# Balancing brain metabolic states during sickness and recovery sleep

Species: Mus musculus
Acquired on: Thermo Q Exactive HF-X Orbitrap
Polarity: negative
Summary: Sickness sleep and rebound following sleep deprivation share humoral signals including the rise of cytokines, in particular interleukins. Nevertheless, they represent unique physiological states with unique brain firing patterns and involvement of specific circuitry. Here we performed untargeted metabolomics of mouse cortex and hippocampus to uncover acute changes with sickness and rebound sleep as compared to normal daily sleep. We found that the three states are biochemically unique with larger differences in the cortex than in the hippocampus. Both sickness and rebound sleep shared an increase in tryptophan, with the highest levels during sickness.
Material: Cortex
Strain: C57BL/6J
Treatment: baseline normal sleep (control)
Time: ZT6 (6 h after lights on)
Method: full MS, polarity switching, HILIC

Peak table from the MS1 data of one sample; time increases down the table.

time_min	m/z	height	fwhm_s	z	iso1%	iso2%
11.76	121.0294	4.6e6	6	-	-	-
11.76	87.0451	3.4e6	6	-	-	-
11.76	96.9695	3.3e6	10	-	-	-
11.78	138.0195	3.9e6	12	-	-	-
11.78	73.0294	2.1e6	17	-	-	-
11.78	350.8663	3.7e5	10	-	-	-
11.78	147.9374	3.4e5	13	-	-	-
11.78	454.8357	3.4e5	24	-	-	-
11.80	93.0345	4.7e6	17	-	-	-
11.80	143.1076	3.6e6	7	-	-	-
11.80	174.9610	2.8e6	19	-	-	-
11.80	176.9357	2.2e6	36	-	-	-
11.80	156.9498	8.7e5	20	-	-	-
11.80	354.8792	6.1e5	55	-	-	-
11.80	278.8716	4.6e5	17	-	-	-
11.80	174.2847	4.0e5	19	-	-	-
11.82	93.0012	1.0e6	119	-	-	-
11.82	296.8820	6.4e5	22	1	15	26
11.84	138.0195	3.9e6	6	-	-	-
11.84	170.9970	2.9e5	130	-	-	-
11.86	191.0197	4.1e6	12	-	-	-
11.86	219.1753	3.6e6	12	-	-	-
11.86	174.9753	2.1e6	12	-	-	-
11.86	174.9388	2.0e6	6	-	-	-
11.86	432.8661	1.4e6	17	-	-	-
11.86	101.0243	7.1e5	104	-	-	-
11.86	350.9738	3.5e5	13	-	-	-
11.88	174.9639	8.8e5	20	-	-	-
11.88	156.9616	6.4e5	12	-	-	-
11.89	174.9524	2.6e6	13	-	-	-
11.91	171.1390	1.9e6	183	-	-	-
11.93	143.1076	3.6e6	11	-	-	-
11.93	332.9101	1.3e6	101	-	-	-
11.93	174.9442	4.9e5	8	-	-	-
11.95	121.0294	4.6e6	10	-	-	-
11.95	176.9606	3.9e6	9	-	-	-
11.95	214.9366	2.6e6	9	-	-	-
11.97	87.0451	3.4e6	12	-	-	-
11.97	129.0920	2.7e6	15	-	-	-
11.97	174.9373	2.0e6	8	-	-	-
11.97	129.0192	6.5e5	12	-	-	-
11.97	174.9991	3.2e5	12	-	-	-
11.99	168.9908	8.8e5	9	-	-	-
11.99	514.9525	5.6e5	9	-	-	-
11.99	173.0090	3.6e5	9	-	-	-
12.01	338.9886	2.0e6	9	1	8	-
12.01	174.9695	5.9e5	24	-	-	-
12.01	156.9306	5.8e5	7	-	-	-
12.01	85.0294	5.1e5	95	-	-	-
12.02	96.9695	2.9e6	13	-	-	-
12.02	174.9386	1.9e6	7	-	-	-
12.02	103.9988	3.1e5	41	-	-	-
12.04	93.0345	4.4e6	15	-	-	-
12.04	174.9525	2.5e6	13	-	-	-
12.06	174.9751	2.0e6	12	-	-	-
12.06	174.9623	1.0e6	17	-	-	-
12.06	156.9618	5.8e5	12	-	-	-
12.06	237.0073	4.4e5	7	-	-	-
12.06	156.9515	2.9e5	29	-	-	-
12.08	219.1753	3.6e6	15	-	-	-
12.08	87.0451	3.5e6	9	-	-	-
12.08	84.0090	1.7e6	13	1	5	-
12.08	156.9425	7.0e5	25	-	-	-
12.08	334.8894	5.5e5	39	-	-	-
12.10	121.0294	4.7e6	13	-	-	-
12.10	138.0195	4.0e6	12	-	-	-
12.10	143.1076	3.4e6	7	-	-	-
12.10	177.9256	3.2e5	21	-	-	-
12.14	174.9373	1.9e6	8	-	-	-
12.14	879.8164	3.0e5	13	-	-	-
12.16	156.9298	6.1e5	10	-	-	-
12.16	174.9147	3.6e5	36	-	-	-
12.17	236.9124	1.2e6	10	-	-	-
12.19	174.9384	1.6e6	8	-	-	-
12.21	96.9695	2.7e6	8	-	-	-
12.23	93.0345	4.3e6	6	-	-	-
12.23	129.0920	2.6e6	8	-	-	-
12.23	174.9610	2.1e6	62	-	-	-
12.25	87.0451	3.4e6	8	-	-	-
12.25	350.9733	3.3e5	16	-	-	-
12.27	174.9751	1.8e6	16	-	-	-
12.27	84.0090	1.8e6	12	-	-	-
12.27	156.9428	5.9e5	8	-	-	-
12.27	156.9616	5.3e5	13	-	-	-
12.27	174.9441	4.2e5	10	-	-	-
12.29	174.9522	2.3e6	21	-	-	-
12.29	172.1424	2.8e5	24	-	-	-
12.30	327.8396	3.2e5	16	-	-	-
12.30	403.8321	2.9e5	12	-	-	-
12.32	73.0294	2.3e6	11	-	-	-
12.34	87.0451	3.5e6	11	-	-	-
12.36	101.0607	4.7e6	9	-	-	-
12.36	93.0345	4.4e6	11	-	-	-
12.36	138.0195	4.0e6	11	-	-	-
12.36	143.1076	3.7e6	15	-	-	-
12.36	96.9695	2.7e6	8	-	-	-
12.40	178.9151	9.7e5	16	-	-	-
12.40	358.8379	6.8e5	18	-	-	-
12.42	84.0090	1.7e6	11	1	4	-
12.42	174.9377	1.6e6	12	-	-	-
12.42	89.0243	1.3e6	46	-	-	-
12.42	174.9636	6.6e5	77	-	-	-
12.42	156.9298	5.2e5	15	-	-	-
12.42	266.8973	2.9e5	10	-	-	-
12.44	219.1753	3.5e6	12	-	-	-
12.44	336.8686	2.6e6	19	-	-	-
12.44	350.8679	3.2e5	66	-	-	-
12.45	138.0195	3.8e6	9	-	-	-
12.45	512.8324	7.5e5	18	-	-	-
12.45	156.9423	6.2e5	27	-	-	-
12.45	174.9661	4.5e5	11	-	-	-
12.45	174.9450	3.2e5	16	-	-	-
12.45	174.9982	2.9e5	24	-	-	-
12.47	174.9757	1.3e6	12	-	-	-
12.49	121.0294	4.6e6	6	-	-	-
12.49	101.0607	4.3e6	10	-	-	-
12.49	219.1753	3.2e6	8	-	-	-
12.49	174.9529	1.9e6	17	-	-	-
12.49	350.9102	5.2e5	11	-	-	-
12.51	93.0345	4.3e6	6	-	-	-
12.51	73.0294	2.1e6	11	-	-	-
12.51	801.8216	3.4e5	81	-	-	-
12.55	174.9386	1.3e6	22	-	-	-
12.57	176.9606	3.1e6	16	-	-	-
12.59	93.0345	4.0e6	8	-	-	-
12.60	121.0294	4.4e6	7	-	-	-
12.60	138.0195	3.7e6	3	-	-	-
12.60	174.9756	1.5e6	16	-	-	-
12.60	156.9624	4.3e5	19	-	-	-
12.60	350.9753	3.0e5	43	-	-	-
12.62	73.0294	2.1e6	9	-	-	-
12.64	129.0920	2.5e6	8	-	-	-
12.64	96.9695	2.5e6	19	-	-	-
12.64	89.0243	1.2e6	6	-	-	-
12.64	93.0012	8.9e5	6	-	-	-
12.68	219.1753	3.1e6	11	-	-	-
12.68	302.0516	3.0e5	9	-	-	-
12.70	121.0294	4.6e6	9	-	-	-
12.72	496.0263	7.9e5	8	-	-	-
12.72	320.0622	6.7e5	9	1	17	-
12.75	174.9667	3.6e5	10	-	-	-
12.75	156.9410	3.3e5	10	-	-	-
12.77	93.0345	4.3e6	9	-	-	-
12.77	94.9902	4.2e6	8	-	-	-
12.77	166.9936	1.3e6	9	-	-	-
12.79	88.0403	3.1e5	92	-	-	-
12.81	237.9076	7.6e5	10	-	-	-
12.83	84.0090	1.8e6	27	-	-	-
12.83	93.0012	9.3e5	6	-	-	-
12.83	890.7865	2.8e5	34	1	28	-
12.85	101.0607	4.6e6	15	-	-	-
12.85	726.7948	2.4e6	126	-	-	-
12.85	218.8984	5.0e5	10	-	-	-
12.85	534.8705	3.8e5	117	-	-	-
12.87	143.1076	3.5e6	13	-	-	-
12.88	138.0195	3.9e6	16	-	-	-
12.90	101.0607	4.6e6	9	-	-	-
12.90	121.0294	4.4e6	8	-	-	-
12.90	174.9758	1.3e6	20	-	-	-
12.90	156.9482	1.2e6	4	-	-	-
12.90	156.9495	4.6e5	15	-	-	-
12.92	288.9011	3.1e5	16	-	-	-
12.94	219.1753	3.4e6	37	-	-	-
12.94	96.9695	2.5e6	20	-	-	-
12.94	174.9521	1.9e6	25	-	-	-
12.94	156.9421	5.4e5	12	-	-	-
12.96	174.9528	2.0e6	8	-	-	-
12.96	84.0091	1.4e6	7	-	-	-
12.96	112.9371	1.1e6	13	-	-	-
12.96	156.9426	6.4e5	38	-	-	-
12.98	174.9386	1.1e6	11	-	-	-
13.00	128.0352	4.7e6	3	-	-	-
13.00	143.1076	3.2e6	6	-	-	-
13.00	166.9936	1.3e6	9	-	-	-
13.02	727.7967	2.9e5	59	-	-	-
13.03	93.0345	4.4e6	27	-	-	-
13.03	176.9606	2.8e6	29	-	-	-
13.03	171.1391	1.8e6	6	-	-	-
13.03	174.9617	1.3e6	4	-	-	-
13.03	350.9084	5.3e5	31	-	-	-
13.03	626.8401	2.9e5	40	-	-	-
13.05	129.0920	2.8e6	19	-	-	-
13.07	317.8738	1.5e6	9	-	-	-
13.07	156.9497	4.7e5	25	-	-	-
13.07	174.9434	3.6e5	20	-	-	-
13.07	713.8393	2.9e5	35	-	-	-
13.09	94.9903	4.4e6	26	-	-	-
13.09	158.4332	4.0e5	9	-	-	-
13.13	121.0294	4.5e6	4	-	-	-
13.15	87.0450	3.6e6	6	-	-	-
13.16	73.0294	2.2e6	47	-	-	-
13.16	174.9376	1.3e6	21	-	-	-
13.18	84.0090	1.9e6	11	-	-	-
13.20	143.1076	3.7e6	13	-	-	-
13.20	73.0294	1.8e6	7	-	-	-
13.20	174.9523	1.7e6	20	-	-	-
13.20	174.9685	2.9e5	44	-	-	-
13.22	101.0607	4.7e6	20	-	-	-
13.22	138.0196	3.5e6	3	-	-	-
13.22	89.0243	1.2e6	57	-	-	-
